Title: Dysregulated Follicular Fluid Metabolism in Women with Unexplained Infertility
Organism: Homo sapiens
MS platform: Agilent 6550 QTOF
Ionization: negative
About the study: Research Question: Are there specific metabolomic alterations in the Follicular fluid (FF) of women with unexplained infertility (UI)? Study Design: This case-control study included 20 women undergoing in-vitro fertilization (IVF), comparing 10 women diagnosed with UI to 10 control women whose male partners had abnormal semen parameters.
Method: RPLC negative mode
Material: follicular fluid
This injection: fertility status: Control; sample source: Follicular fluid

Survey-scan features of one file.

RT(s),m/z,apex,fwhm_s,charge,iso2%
204,193.083,3.7e2,14,-,-
205,172.922,1.2e3,62,-,-
205,282.103,8.6e2,11,-,-
205,144.067,7.8e2,15,-,-
205,232.980,6.1e2,9,-,-
205,284.139,4.8e2,16,-,-
205,194.984,4.4e2,23,-,-
205,152.991,4.3e2,13,-,-
205,250.898,4.1e2,40,-,-
205,148.946,3.8e2,32,-,-
205,145.053,3.2e2,15,-,-
206,222.837,9.7e2,64,-,-
206,243.028,5.8e2,47,-,-
206,144.045,4.8e2,6,-,-
206,191.102,3.3e2,11,-,-
207,220.809,9.3e2,40,-,-
207,159.854,9.1e2,13,-,-
207,315.827,6.6e2,46,-,-
207,215.027,5.2e2,29,-,-
207,164.068,5.0e2,19,-,-
207,358.982,5.0e2,12,-,-
207,137.020,4.2e2,20,-,-
207,256.950,3.6e2,11,-,-
207,384.990,3.1e2,10,-,-
209,184.945,1.0e3,74,-,-
209,282.976,5.5e2,15,-,-
209,346.880,5.3e2,15,-,-
209,324.985,4.9e2,11,-,-
209,268.909,4.3e2,19,-,-
209,280.930,3.8e2,19,-,-
209,320.736,3.5e2,10,-,-
209,333.107,3.4e2,10,-,-
210,148.858,3.9e3,255,-,-
210,220.840,1.4e3,132,-,-
210,217.844,1.1e3,71,-,-
210,135.890,4.4e2,20,-,-
210,252.984,3.8e2,12,-,-
210,260.926,3.7e2,13,-,-
210,183.097,3.4e2,25,-,-
210,286.872,3.1e2,24,-,-
